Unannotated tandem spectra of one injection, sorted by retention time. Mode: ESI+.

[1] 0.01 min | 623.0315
peak_mz = [623.031, 540.006, 477.991, 393.967, 558.017, 455.984, 415.971, 475.993, 541.007, 413.978, 291.937, 125.993, 245.935, 351.960, 353.952, 478.985, 289.945, 354.938, 290.928, 333.948, 373.967, 411.979]
abundance = [100, 100, 41, 28, 27, 21, 21, 19, 17, 16, 11, 11, 8, 8, 8, 8, 8, 8, 7, 7, 7, 7]

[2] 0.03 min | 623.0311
peak_mz = [623.032, 540.006, 558.014, 477.989, 475.991, 393.969, 455.985, 413.979, 415.973, 353.955, 541.007, 329.956, 331.955, 542.008, 311.941, 354.944, 248.978, 411.980, 457.982, 125.991, 287.947, 291.938]
abundance = [100, 83, 40, 35, 18, 15, 14, 14, 9, 9, 8, 7, 7, 7, 7, 6, 5, 5, 5, 5, 5, 5]

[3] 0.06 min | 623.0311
peak_mz = [540.006, 623.031, 477.987, 558.014, 393.971, 475.992, 455.987, 415.970, 541.011, 413.975, 351.961, 559.011, 331.957, 289.941, 395.963, 457.980, 602.014, 269.936, 287.941, 333.947, 391.975, 478.989]
abundance = [100, 93, 35, 30, 24, 24, 23, 14, 14, 11, 11, 9, 8, 8, 6, 6, 6, 6, 6, 6, 6, 6]

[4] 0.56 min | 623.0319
peak_mz = [623.032, 540.005, 477.988, 558.013, 393.971, 415.971, 541.007, 413.976, 475.994, 455.987, 331.949, 354.940, 247.934, 457.979, 351.961, 373.959, 291.935, 395.965, 494.005, 353.954, 269.937, 290.926]
abundance = [100, 93, 40, 23, 19, 17, 16, 15, 15, 14, 11, 9, 9, 8, 7, 7, 7, 7, 7, 6, 6, 6]

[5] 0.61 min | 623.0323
peak_mz = [540.005, 623.031, 477.988, 558.016, 475.998, 455.988, 413.978, 393.971, 125.991, 415.978, 478.980, 541.011, 395.971, 351.960, 457.978, 411.986, 559.013, 269.937, 331.954, 289.947, 248.980, 327.953]
abundance = [100, 92, 36, 27, 22, 21, 14, 14, 9, 8, 8, 8, 7, 6, 6, 6, 6, 6, 6, 5, 5, 4]

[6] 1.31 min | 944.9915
peak_mz = [112.895, 795.639, 626.278, 651.794, 870.136, 622.052, 943.193, 602.012, 817.663, 807.695, 669.924, 476.944, 787.993, 258.873, 719.865, 875.322, 761.694, 717.685, 596.620, 738.680]
abundance = [100, 82, 75, 72, 69, 64, 64, 62, 62, 61, 57, 54, 54, 52, 51, 51, 46, 43, 38, 38]

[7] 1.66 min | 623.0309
peak_mz = [540.007, 623.031, 477.989, 558.015, 393.970, 455.988, 331.953, 290.925, 391.968, 415.974, 541.010, 413.976, 475.991, 457.985, 125.992, 351.959, 559.020, 309.957, 352.941, 204.973, 373.964, 395.968]
abundance = [100, 96, 39, 32, 22, 22, 12, 12, 11, 11, 11, 11, 10, 10, 9, 9, 8, 7, 7, 6, 6, 5]

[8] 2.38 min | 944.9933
peak_mz = [944.999, 551.946, 614.914, 919.505, 622.027, 676.134, 756.776, 754.677, 676.760, 284.881, 813.865, 720.949, 688.742, 792.816, 654.706, 881.591, 664.782, 779.901, 468.904, 869.645, 666.811, 707.900]
abundance = [100, 46, 45, 43, 40, 40, 37, 36, 34, 33, 33, 33, 30, 30, 29, 28, 28, 26, 25, 25, 23, 23]

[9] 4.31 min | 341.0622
peak_mz = [206.028, 146.027, 172.042, 136.039, 94.069, 172.075, 236.058, 100.023, 196.045, 175.069, 137.039, 154.993, 160.020, 101.029, 217.027, 233.087, 128.051, 138.051, 179.062, 47.973, 179.033, 144.045]
abundance = [100, 57, 53, 38, 31, 23, 22, 22, 19, 18, 17, 16, 15, 15, 15, 14, 14, 14, 14, 14, 14, 13]

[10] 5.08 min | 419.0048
peak_mz = [320.999, 289.009, 307.015, 319.002, 285.025, 159.011, 169.978, 333.000, 306.671, 173.967, 149.028, 187.980, 246.975, 253.952, 322.003, 201.965, 279.006, 99.945, 217.001, 332.977, 250.971, 287.017]
abundance = [100, 81, 27, 16, 15, 15, 15, 15, 15, 14, 14, 13, 13, 13, 13, 13, 13, 13, 13, 12, 12, 12]

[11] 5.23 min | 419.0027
peak_mz = [320.999, 289.008, 307.020, 333.987, 332.980, 253.955, 323.015, 322.987, 259.017, 321.997, 301.010, 290.013, 315.115, 99.064, 293.204, 243.036, 319.013, 274.935, 233.000, 194.074, 319.999, 138.130]
abundance = [100, 92, 37, 30, 27, 26, 26, 26, 24, 22, 18, 17, 17, 17, 16, 16, 16, 16, 15, 15, 15, 15]

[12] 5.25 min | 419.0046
peak_mz = [321.000, 289.009, 307.017, 322.002, 290.007, 333.985, 209.987, 233.937, 174.049, 204.941, 234.247, 300.005, 227.995, 254.961, 274.986, 230.946, 246.987, 273.976, 204.979, 289.060, 121.079, 240.101]
abundance = [100, 66, 24, 21, 17, 16, 14, 14, 14, 14, 12, 11, 11, 11, 11, 11, 10, 10, 10, 10, 10, 10]

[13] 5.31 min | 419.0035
peak_mz = [320.999, 289.010, 307.017, 333.988, 322.002, 301.007, 308.021, 293.000, 322.999, 287.014, 320.925, 376.984, 209.986, 105.132, 268.007, 291.007, 169.973, 173.965, 290.008, 112.043, 158.000, 191.979]
abundance = [100, 97, 62, 38, 29, 29, 25, 24, 22, 20, 20, 20, 19, 17, 16, 16, 15, 15, 15, 15, 15, 14]

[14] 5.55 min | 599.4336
peak_mz = [117.093, 175.133, 562.023, 441.024, 199.178, 469.175, 396.220, 166.921, 198.015, 403.003, 511.052, 403.918, 506.116, 542.893, 518.308, 297.303, 399.106, 395.196, 543.145, 324.943, 422.942, 543.219]
abundance = [100, 83, 46, 45, 42, 41, 39, 37, 37, 37, 37, 36, 36, 36, 35, 34, 34, 34, 34, 33, 33, 33]

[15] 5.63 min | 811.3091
peak_mz = [425.133, 426.138, 808.916, 234.211, 409.162, 189.015, 425.210, 422.255, 426.826, 195.103, 422.925, 644.002, 539.824, 184.986, 612.997, 400.183, 659.929, 461.094, 547.114, 719.231, 721.744, 426.214]
abundance = [100, 56, 16, 15, 15, 14, 13, 13, 13, 12, 12, 12, 12, 11, 11, 11, 10, 10, 10, 10, 10, 10]

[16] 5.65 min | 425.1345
peak_mz = [320.998, 289.009, 333.988, 307.015, 293.004, 323.002, 301.006, 274.991, 321.131, 376.996, 168.974, 254.937, 316.015, 186.936, 167.028, 175.906, 306.939, 130.047, 304.271, 323.993, 377.123, 175.000]
abundance = [100, 45, 37, 33, 26, 20, 19, 19, 19, 17, 16, 16, 15, 15, 15, 15, 15, 15, 15, 15, 15, 14]

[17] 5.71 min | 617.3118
peak_mz = [540.003, 617.317, 315.105, 325.200, 333.993, 472.250, 415.969, 227.003, 414.004, 574.171, 455.988, 433.982, 164.943, 471.244, 85.065, 587.885, 147.059, 558.010, 120.083, 602.462, 393.992, 460.987]
abundance = [100, 90, 58, 58, 38, 36, 35, 30, 27, 27, 27, 25, 25, 25, 24, 24, 24, 24, 23, 23, 23, 23]

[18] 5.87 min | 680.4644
peak_mz = [680.459, 622.030, 410.037, 185.124, 623.009, 172.991, 111.048, 151.010, 239.092, 510.769, 488.896, 384.139, 288.904, 467.033, 186.120, 219.147, 227.107, 261.168, 563.041, 149.016, 293.225, 425.209]
abundance = [100, 33, 29, 28, 24, 24, 23, 23, 23, 23, 22, 21, 21, 21, 20, 20, 20, 20, 20, 19, 19, 19]

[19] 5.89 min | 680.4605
peak_mz = [680.458, 365.050, 142.947, 365.012, 555.252, 169.117, 281.089, 168.013, 247.203, 638.987, 271.153, 585.967, 359.982, 482.932, 280.899, 293.119, 355.249, 223.155, 249.081, 368.014, 178.916, 549.012]
abundance = [100, 57, 50, 46, 45, 44, 43, 40, 39, 39, 38, 38, 38, 38, 37, 37, 37, 36, 36, 36, 35, 35]

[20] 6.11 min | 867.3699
peak_mz = [453.166, 454.169, 455.165, 438.189, 437.194, 575.353, 442.391, 250.238, 201.166, 735.939, 524.340, 853.036, 119.083, 168.008, 451.295, 738.065, 603.531, 612.033, 457.179, 299.308, 321.007, 454.218]
abundance = [100, 33, 17, 10, 10, 5, 5, 5, 5, 5, 5, 5, 5, 5, 4, 4, 4, 4, 4, 4, 4, 4]

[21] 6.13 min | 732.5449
peak_mz = [437.195, 233.171, 438.191, 441.802, 184.075, 291.224, 323.101, 343.288, 175.135, 213.017, 300.303, 424.243, 217.173, 635.265, 382.990, 369.144, 436.096, 321.121, 122.098, 286.181, 275.013, 436.303]
abundance = [100, 21, 13, 11, 10, 10, 10, 10, 10, 10, 9, 9, 9, 9, 9, 8, 8, 8, 8, 8, 8, 8]

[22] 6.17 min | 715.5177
peak_mz = [299.304, 300.306, 282.279, 117.091, 577.519, 437.185, 283.285, 175.132, 264.213, 233.182, 115.076, 107.048, 276.029, 349.239, 443.935, 93.933, 76.034, 127.110, 282.006, 395.019, 146.061, 223.129]
abundance = [100, 42, 35, 22, 14, 13, 12, 12, 11, 11, 10, 10, 10, 10, 10, 9, 9, 9, 9, 8, 8, 8]

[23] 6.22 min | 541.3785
peak_mz = [272.200, 270.185, 273.204, 271.187]
abundance = [100, 61, 15, 14]

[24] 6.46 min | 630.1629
peak_mz = [630.165, 333.989, 627.159, 168.010, 199.130, 255.177, 349.020, 98.123, 158.044, 557.691, 389.024, 288.195, 325.315, 464.166, 584.174, 592.008, 514.112, 566.149, 461.222, 501.067, 590.007, 249.113]
abundance = [100, 42, 21, 21, 20, 19, 19, 18, 18, 18, 17, 16, 16, 15, 15, 15, 15, 15, 15, 14, 14, 14]

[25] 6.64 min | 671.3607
peak_mz = [671.357, 379.242, 315.107, 183.094, 525.302, 526.292, 475.213, 333.115, 380.247, 470.329, 179.142, 347.651, 325.325, 303.169, 521.975, 295.124, 189.078, 205.118, 327.190, 372.161, 476.217, 191.782]
abundance = [100, 83, 39, 24, 23, 20, 17, 14, 14, 12, 12, 12, 10, 10, 10, 9, 9, 9, 9, 9, 9, 9]

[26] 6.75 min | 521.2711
peak_mz = [351.138, 379.173, 104.993, 521.273, 380.182, 184.075, 352.141, 187.071, 340.292, 248.091, 353.154, 235.094, 305.010, 323.113, 205.104, 164.173, 177.049, 243.095, 263.038, 117.090, 89.058, 136.052]
abundance = [100, 55, 39, 28, 27, 22, 22, 21, 19, 19, 17, 16, 15, 15, 15, 15, 15, 15, 15, 15, 14, 14]

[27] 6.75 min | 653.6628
peak_mz = [327.336, 310.310, 328.338, 325.319, 311.313, 307.964, 376.957, 89.109, 380.168, 325.819, 326.316, 296.054, 332.987, 335.142, 378.984, 88.980, 294.138, 177.110, 479.340, 254.974, 308.289, 322.783]
abundance = [100, 36, 30, 13, 13, 4, 4, 4, 4, 4, 4, 4, 4, 4, 4, 4, 4, 4, 4, 4, 4, 4]

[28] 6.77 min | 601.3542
peak_mz = [601.352, 358.188, 310.308, 267.157, 327.337, 357.184, 473.257, 326.098, 312.316, 100.074, 359.187, 537.301, 85.102, 328.341, 337.102, 455.307, 291.200, 135.041, 508.203, 384.942, 410.323, 363.123]
abundance = [100, 26, 18, 15, 15, 14, 14, 14, 14, 13, 12, 12, 12, 12, 12, 11, 11, 11, 11, 10, 10, 10]

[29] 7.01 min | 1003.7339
peak_mz = [353.353, 354.355, 673.366, 171.135, 705.338, 689.339, 153.131, 334.305, 313.159, 674.376, 356.280, 559.261, 560.271, 884.125, 648.191, 336.323, 499.799, 681.157, 687.381, 351.338, 575.291, 924.055]
abundance = [100, 24, 14, 13, 10, 10, 9, 8, 8, 8, 8, 7, 7, 7, 7, 7, 7, 7, 7, 6, 6, 6]

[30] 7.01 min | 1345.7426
peak_mz = [695.357, 696.362, 697.355, 690.333, 692.506, 673.479, 696.490, 673.365, 621.497, 673.375, 698.364, 683.119, 642.162, 699.699, 551.507, 695.257, 676.366, 152.057, 689.356, 436.968, 697.483, 1002.585]
abundance = [100, 46, 19, 14, 13, 10, 9, 9, 9, 9, 8, 8, 8, 8, 7, 7, 7, 7, 7, 6, 6, 6]

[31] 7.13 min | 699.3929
peak_mz = [699.391, 184.072, 407.276, 315.103, 553.334, 343.219, 503.258, 211.132, 408.272, 421.240, 129.060, 235.033, 529.270, 325.147, 405.261, 182.886, 261.078, 376.216, 554.336, 316.093, 536.195, 337.197]
abundance = [100, 77, 54, 48, 35, 22, 19, 18, 17, 14, 13, 12, 11, 11, 10, 10, 10, 10, 10, 10, 10, 9]

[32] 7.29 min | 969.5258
peak_mz = [293.122, 171.138, 197.153, 257.100, 179.145, 189.149, 239.089, 240.095, 111.045, 153.128, 294.125, 275.113, 385.294, 258.100, 189.075, 440.179, 137.134, 190.152, 129.051, 141.094, 699.371, 403.156]
abundance = [100, 82, 71, 57, 54, 54, 49, 35, 35, 30, 24, 22, 20, 20, 19, 19, 16, 16, 15, 14, 14, 13]

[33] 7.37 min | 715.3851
peak_mz = [153.128, 171.138, 715.388, 357.115, 545.255, 381.258, 135.119, 359.275, 382.258, 528.319, 184.071, 358.112, 124.845, 129.124, 114.063, 211.083, 342.270, 172.169, 154.128, 527.349, 546.280, 99.044]
abundance = [100, 100, 80, 55, 41, 30, 23, 16, 15, 14, 13, 13, 11, 11, 11, 11, 11, 11, 11, 11, 11, 10]

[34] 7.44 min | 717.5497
peak_mz = [715.386, 357.115, 381.259, 358.117, 577.522, 171.138, 382.262, 359.278, 545.264, 357.184, 578.513, 137.130, 153.128, 715.466, 184.073, 111.119, 527.316, 528.327, 546.265, 352.322, 420.321, 239.236]
abundance = [100, 41, 41, 27, 26, 23, 16, 15, 13, 11, 10, 10, 10, 10, 9, 9, 9, 8, 8, 7, 7, 7]

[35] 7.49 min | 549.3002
peak_mz = [379.170, 380.172, 549.298, 233.113, 149.019, 235.091, 169.120, 379.228, 89.058, 305.128, 104.989, 215.102, 135.006, 184.995, 235.118, 245.039, 379.044, 314.999, 254.184, 288.188, 547.416, 215.067]
abundance = [100, 58, 19, 16, 14, 14, 14, 13, 13, 13, 12, 12, 12, 12, 11, 11, 10, 10, 10, 9, 9, 9]

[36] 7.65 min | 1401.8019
peak_mz = [723.387, 724.389, 725.378, 701.403, 718.544, 725.557, 577.508, 727.557, 578.511, 726.578, 725.434, 702.402, 701.503, 724.465, 725.492, 721.295, 724.240, 719.550, 717.375, 701.566, 713.702, 386.300]
abundance = [100, 44, 23, 20, 16, 16, 10, 10, 10, 7, 7, 7, 6, 6, 6, 6, 6, 6, 5, 5, 5, 5]

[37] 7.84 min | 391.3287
peak_mz = [391.327, 149.024, 114.093, 245.225, 119.085, 182.994, 159.031, 225.042, 263.193, 229.080, 288.205, 389.243, 335.083, 231.124, 233.940, 290.793, 251.052, 150.027, 389.303, 257.136, 264.265, 186.061]
abundance = [100, 21, 12, 11, 11, 11, 11, 10, 10, 10, 9, 9, 9, 9, 8, 8, 8, 8, 7, 7, 6, 6]

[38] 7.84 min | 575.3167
peak_mz = [379.169, 380.173, 233.111, 104.991, 321.242, 379.070, 370.138, 323.058, 133.089, 234.022, 171.093, 465.256, 223.167, 429.252, 125.139, 381.168, 420.199, 569.009, 272.166, 338.362, 367.214, 284.264]
abundance = [100, 34, 29, 21, 11, 11, 10, 10, 10, 10, 10, 9, 9, 9, 9, 9, 9, 9, 8, 8, 8, 8]

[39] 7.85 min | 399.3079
peak_mz = [399.308, 185.151, 184.068, 343.214, 163.152, 297.303, 328.180, 129.049, 397.337, 210.964, 97.064, 157.099, 203.091, 133.971, 147.122, 149.133, 117.070, 264.271, 144.960, 128.064, 286.181, 196.004]
abundance = [100, 18, 18, 17, 17, 16, 16, 15, 15, 14, 14, 14, 14, 13, 13, 13, 13, 13, 12, 12, 12, 12]

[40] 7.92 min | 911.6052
peak_mz = [553.333, 554.337, 577.515, 381.257, 357.184, 283.018, 176.991, 200.907, 535.202, 504.307, 553.451, 648.495, 299.996, 406.270, 627.527, 911.604, 509.332, 511.011, 577.567, 426.387, 292.269, 578.511]
abundance = [100, 33, 23, 18, 15, 15, 14, 14, 14, 13, 12, 12, 12, 12, 12, 11, 11, 11, 11, 11, 11, 11]

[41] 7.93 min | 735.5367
peak_mz = [381.261, 382.263, 184.073, 377.266, 378.268, 211.128, 333.990, 383.266, 343.230, 333.125, 320.989, 112.053, 334.032, 298.147, 384.248, 572.353, 193.114, 371.773, 274.295, 183.101, 263.241]
abundance = [100, 32, 19, 13, 7, 5, 5, 4, 3, 3, 2, 2, 2, 2, 2, 2, 2, 2, 2, 2, 2]

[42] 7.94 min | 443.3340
peak_mz = [443.334, 123.117, 137.130, 332.160, 255.065, 282.313, 367.374, 181.960, 264.265, 96.084, 401.218, 233.117, 155.015, 253.215, 254.180, 203.128, 162.988, 171.023, 282.778, 168.008, 184.954, 175.063]
abundance = [100, 14, 13, 12, 12, 11, 11, 10, 10, 10, 10, 9, 9, 8, 8, 8, 8, 8, 8, 8, 7, 7]

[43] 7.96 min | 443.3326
peak_mz = [443.334, 185.076, 193.128, 323.219, 341.323, 118.964, 124.954, 338.377, 192.124, 219.777, 328.148, 153.135, 233.116, 134.021, 152.938, 274.957, 233.153, 340.314, 177.113, 299.257, 162.945, 146.060]
abundance = [100, 9, 9, 9, 8, 8, 8, 8, 8, 8, 8, 7, 7, 7, 7, 7, 7, 7, 6, 6, 6, 6]

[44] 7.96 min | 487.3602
peak_mz = [487.358, 101.051, 251.087, 377.266, 297.176, 298.205, 337.217, 339.145, 324.009, 319.147, 377.185, 227.125, 302.930, 442.357, 315.803, 60.970, 363.059, 335.167, 469.326, 255.224, 485.421, 138.098]
abundance = [100, 14, 14, 12, 12, 12, 12, 12, 11, 11, 11, 10, 10, 10, 9, 9, 9, 8, 8, 8, 8, 7]

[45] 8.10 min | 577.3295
peak_mz = [379.169, 407.202, 380.171, 104.992, 233.112, 293.017, 575.405, 382.179, 409.213, 577.335, 233.015, 201.874, 223.194, 149.024, 303.311, 481.391, 172.997, 261.147, 234.129, 265.248, 410.207, 517.322]
abundance = [100, 75, 32, 26, 12, 11, 11, 10, 10, 10, 10, 9, 9, 9, 9, 9, 9, 8, 8, 8, 8, 8]

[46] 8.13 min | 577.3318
peak_mz = [379.170, 407.199, 380.171, 104.991, 233.114, 319.047, 106.053, 378.259, 86.106, 129.052, 545.204, 133.059, 439.402, 251.793, 408.202, 107.967, 121.024, 215.105, 248.201, 416.223, 424.267, 515.325]
abundance = [100, 40, 32, 16, 10, 8, 7, 7, 6, 6, 6, 6, 6, 6, 6, 5, 5, 5, 5, 5, 5, 5]

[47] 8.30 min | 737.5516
peak_mz = [407.275, 408.282, 184.074, 735.490, 409.279, 237.148, 260.165, 211.132, 80.949, 167.977, 129.061]
abundance = [100, 19, 17, 7, 5, 3, 3, 3, 2, 2, 2]

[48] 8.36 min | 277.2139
peak_mz = [175.063, 147.066, 202.084, 146.060, 176.066, 188.068, 216.105, 189.078, 132.048, 172.876, 176.101, 107.034, 275.201, 191.059, 174.059, 81.070, 139.062, 186.061, 171.041, 119.074, 220.060, 184.082]
abundance = [100, 50, 49, 45, 31, 22, 21, 20, 18, 18, 17, 16, 16, 16, 15, 15, 14, 14, 13, 13, 13, 12]

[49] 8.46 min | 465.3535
peak_mz = [465.354, 311.290, 353.229, 171.106, 169.087, 311.021, 458.468, 315.196, 145.828, 312.288, 125.094, 149.108, 293.177, 449.181, 197.116, 128.103, 161.126, 273.910, 329.034, 314.282, 313.233, 346.314]
abundance = [100, 18, 17, 14, 12, 11, 11, 11, 11, 11, 10, 10, 10, 10, 10, 10, 10, 10, 10, 9, 8, 8]

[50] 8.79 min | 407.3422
peak_mz = [407.341, 182.080, 264.271, 184.075, 98.955, 109.104, 195.092, 196.098, 209.106, 125.000, 203.017, 176.109, 132.050, 185.038, 358.347, 306.995, 171.013, 172.994, 130.063, 219.866, 227.056, 223.057]
abundance = [100, 20, 17, 12, 11, 10, 10, 10, 9, 9, 9, 9, 8, 8, 8, 8, 8, 8, 8, 8, 8, 8]

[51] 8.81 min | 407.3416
peak_mz = [407.339, 195.093, 264.263, 182.086, 184.073, 105.068, 125.006, 189.004, 196.113, 166.087, 221.028, 245.188, 266.278, 405.838, 265.277, 256.980, 183.087, 387.273, 137.130, 104.058, 350.231, 392.376]
abundance = [100, 16, 15, 13, 12, 9, 9, 9, 9, 9, 7, 7, 6, 6, 6, 5, 5, 5, 5, 4, 4, 4]

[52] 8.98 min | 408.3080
peak_mz = [250.179, 81.004, 182.083, 234.120, 117.993, 177.165, 123.066, 97.105, 178.138, 179.121, 208.248, 226.114, 268.173, 284.260, 206.148, 150.095, 163.145, 94.027, 95.032, 98.981, 195.089, 249.157]
abundance = [100, 68, 62, 61, 53, 53, 52, 51, 50, 50, 49, 48, 47, 47, 44, 44, 44, 43, 42, 41, 38, 38]

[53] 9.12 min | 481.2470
peak_mz = [481.248, 441.294, 275.079, 426.189, 235.051, 425.188, 442.313, 479.257, 111.050, 309.256, 129.886, 299.074, 349.154, 434.308, 186.088, 294.073, 436.278, 270.182, 295.148, 276.079, 367.229, 235.127]
abundance = [100, 42, 34, 25, 25, 20, 18, 18, 14, 14, 14, 14, 14, 12, 12, 12, 12, 11, 11, 11, 11, 11]

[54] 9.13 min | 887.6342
peak_mz = [455.315, 456.315, 457.321, 496.347, 473.327, 627.541, 453.296, 341.301, 482.242, 704.672, 884.539, 626.517, 885.400, 393.294, 229.131, 235.176, 281.119, 454.202, 184.066, 456.037, 322.008, 273.206]
abundance = [100, 37, 19, 12, 11, 11, 10, 9, 9, 9, 9, 8, 8, 8, 8, 8, 8, 8, 8, 7, 7, 7]

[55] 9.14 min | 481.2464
peak_mz = [481.246, 441.298, 425.187, 426.184, 235.044, 442.303, 387.332, 388.342, 281.125, 275.078, 201.155, 311.978, 326.277, 415.310, 398.265, 111.111, 112.085, 133.100, 210.913, 293.106, 305.214, 309.109]
abundance = [100, 48, 18, 18, 13, 13, 10, 10, 9, 9, 8, 8, 8, 8, 8, 8, 8, 8, 8, 8, 8, 8]

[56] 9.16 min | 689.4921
peak_mz = [551.503, 552.499, 689.497, 175.135, 547.466, 381.296, 549.487, 239.233, 204.152, 173.127, 687.501, 185.078, 646.456, 115.074, 186.135, 337.226, 108.888, 188.106, 212.144, 170.132, 313.193, 341.202]
abundance = [100, 34, 29, 15, 13, 12, 11, 10, 10, 9, 9, 8, 8, 8, 8, 8, 8, 8, 8, 7, 7, 7]

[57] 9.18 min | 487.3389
peak_mz = [487.336, 455.313, 88.940, 225.119, 107.048, 95.083, 187.031, 485.320, 256.264, 240.883, 283.256, 441.292, 334.345, 191.111, 341.303, 202.100, 288.198, 445.230, 321.281, 484.283, 121.030, 86.058]
abundance = [100, 22, 20, 17, 17, 16, 15, 15, 15, 14, 14, 13, 12, 11, 11, 11, 11, 10, 10, 10, 10, 9]

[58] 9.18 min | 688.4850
peak_mz = [551.505, 549.490, 685.453, 552.501, 686.492, 381.293, 686.441, 117.094, 582.148, 237.211, 335.232, 493.336, 118.094, 505.347, 239.238, 487.325, 263.154, 333.982, 251.191, 442.437, 282.271, 550.508]
abundance = [100, 21, 21, 17, 16, 16, 16, 14, 14, 13, 13, 13, 12, 12, 12, 12, 12, 12, 11, 11, 11, 11]

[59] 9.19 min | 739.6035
peak_mz = [381.298, 382.300, 385.230, 184.070, 383.308, 682.486, 276.161, 164.009, 386.235, 599.495, 737.490, 134.070, 186.075, 118.087, 306.285, 381.172, 322.997, 212.124, 309.144, 482.404, 379.296, 496.352]
abundance = [100, 28, 18, 9, 8, 6, 6, 5, 5, 5, 5, 4, 4, 4, 4, 4, 4, 4, 4, 4, 4, 4]

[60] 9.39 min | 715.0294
peak_mz = [577.517, 184.073, 578.520, 175.132, 576.517, 574.515, 215.145, 117.090, 288.200, 291.217, 233.176, 242.285, 186.124, 575.502, 454.296, 713.476, 180.032, 219.170, 99.086, 134.842, 339.286, 224.169]
abundance = [100, 34, 24, 18, 13, 10, 10, 9, 9, 9, 8, 8, 7, 7, 6, 6, 6, 6, 6, 6, 6, 5]

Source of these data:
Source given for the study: Homo sapiens
MS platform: maXis
Preparation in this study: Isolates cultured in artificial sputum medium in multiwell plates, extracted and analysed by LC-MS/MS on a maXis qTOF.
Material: culture
Medium: artificial sputum medium
Dataset: CF Strains ASM Media
